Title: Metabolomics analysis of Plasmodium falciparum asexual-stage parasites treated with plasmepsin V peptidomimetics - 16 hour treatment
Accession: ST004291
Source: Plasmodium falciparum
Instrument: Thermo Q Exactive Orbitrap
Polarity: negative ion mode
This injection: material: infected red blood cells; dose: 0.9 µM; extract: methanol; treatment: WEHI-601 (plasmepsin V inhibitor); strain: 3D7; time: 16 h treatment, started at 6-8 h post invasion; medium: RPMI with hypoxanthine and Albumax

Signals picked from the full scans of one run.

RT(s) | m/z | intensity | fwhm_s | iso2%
591 | 135.021 | 5.8e4 | 11 | -
592 | 490.869 | 1.8e5 | 12 | -
592 | 441.921 | 7.5e4 | 8 | -
592 | 293.052 | 7.3e4 | 8 | -
592 | 514.898 | 6.8e4 | 7 | -
592 | 100.974 | 6.5e4 | 8 | -
592 | 686.837 | 5.7e4 | 13 | -
592 | 616.832 | 5.7e4 | 11 | -
592 | 461.963 | 5.5e4 | 7 | -
592 | 810.849 | 5.1e4 | 11 | -
592 | 775.781 | 4.6e4 | 9 | -
593 | 474.906 | 2.8e5 | 11 | -
593 | 569.165 | 1.6e5 | 97 | -
593 | 134.023 | 8.6e4 | 8 | -
593 | 438.389 | 8.5e4 | 5 | -
593 | 337.016 | 7.6e4 | 6 | -
593 | 702.799 | 7.3e4 | 18 | -
593 | 755.782 | 5.9e4 | 13 | -
593 | 352.421 | 5.6e4 | 13 | -
593 | 527.888 | 5.4e4 | 7 | -
593 | 479.878 | 4.9e4 | 4 | -
593 | 377.008 | 4.6e4 | 8 | -
594 | 408.935 | 2.7e5 | 13 | -
594 | 278.941 | 2.1e5 | 14 | -
594 | 580.871 | 1.2e5 | 11 | -
594 | 335.956 | 9.0e4 | 8 | -
594 | 587.368 | 8.4e4 | 12 | -
594 | 649.817 | 8.4e4 | 11 | -
594 | 315.960 | 7.8e4 | 7 | -
594 | 219.078 | 7.5e4 | 5 | -
594 | 452.924 | 6.0e4 | 9 | -
595 | 395.112 | 1.3e5 | 10 | -
595 | 240.996 | 1.1e5 | 13 | -
595 | 419.972 | 1.0e5 | 11 | -
595 | 417.094 | 1.0e5 | 10 | -
595 | 280.988 | 1.0e5 | 11 | -
595 | 116.935 | 8.1e4 | 21 | -
595 | 332.424 | 8.1e4 | 6 | -
595 | 457.884 | 6.6e4 | 10 | -
595 | 235.170 | 4.5e4 | 26 | -
596 | 472.954 | 1.1e5 | 8 | -
596 | 525.936 | 9.6e4 | 15 | -
596 | 439.076 | 8.8e4 | 7 | -
597 | 381.204 | 4.8e4 | 8 | -
598 | 570.169 | 9.3e4 | 32 | -
598 | 492.950 | 7.9e4 | 15 | -
598 | 737.868 | 6.1e4 | 9 | -
598 | 426.896 | 5.8e4 | 12 | -
598 | 122.977 | 5.4e4 | 18 | -
599 | 254.067 | 1.1e5 | 10 | -
599 | 188.922 | 6.2e4 | 15 | -
599 | 516.331 | 5.3e4 | 8 | -
600 | 100.974 | 7.7e4 | 7 | -
600 | 122.952 | 7.0e4 | 5 | -
600 | 188.908 | 6.1e4 | 7 | -
600 | 100.993 | 5.5e4 | 8 | -
600 | 720.845 | 5.4e4 | 14 | -
600 | 373.914 | 5.3e4 | 16 | -
600 | 479.069 | 5.0e4 | 5 | -
602 | 753.831 | 8.0e4 | 14 | -
602 | 802.746 | 7.5e4 | 11 | -
602 | 224.166 | 7.0e4 | 19 | -
602 | 456.934 | 6.2e4 | 4 | -
603 | 678.865 | 7.4e4 | 8 | -
604 | 806.812 | 6.5e4 | 11 | -
604 | 519.918 | 4.8e4 | 19 | -
605 | 685.781 | 8.6e4 | 12 | -
605 | 647.864 | 7.2e4 | 8 | -
605 | 877.708 | 5.1e4 | 6 | -
605 | 466.936 | 6.8e4 | 20 | -
605 | 100.998 | 6.0e4 | 4 | -
606 | 237.071 | 1.1e5 | 12 | -
606 | 700.848 | 1.0e5 | 17 | -
606 | 247.094 | 9.1e4 | 13 | -
606 | 894.862 | 6.8e4 | 4 | -
606 | 434.389 | 5.8e4 | 12 | -
607 | 237.052 | 1.8e5 | 10 | -
607 | 477.926 | 8.9e4 | 11 | -
607 | 456.434 | 7.3e4 | 9 | -
607 | 100.974 | 6.1e4 | 8 | -
607 | 128.019 | 5.9e4 | 17 | -
607 | 886.728 | 5.2e4 | 7 | -
608 | 614.159 | 5.4e4 | 24 | -
609 | 255.982 | 2.0e5 | 15 | -
609 | 773.830 | 6.9e4 | 7 | -
610 | 295.974 | 1.2e5 | 15 | -
610 | 489.419 | 8.5e4 | 12 | -
610 | 168.028 | 5.4e4 | 10 | -
611 | 214.070 | 9.2e4 | 13 | -
611 | 128.053 | 8.0e4 | 5 | -
611 | 467.911 | 6.2e4 | 7 | -
611 | 522.438 | 5.5e4 | 13 | -
612 | 190.010 | 2.8e5 | 15 | -
612 | 401.939 | 6.3e4 | 8 | -
612 | 532.470 | 5.2e4 | 10 | -
613 | 212.018 | 1.4e5 | 13 | -
613 | 361.946 | 8.8e4 | 13 | -
613 | 105.936 | 8.0e4 | 8 | -
614 | 381.407 | 7.8e4 | 9 | -
614 | 569.265 | 5.8e4 | 17 | -
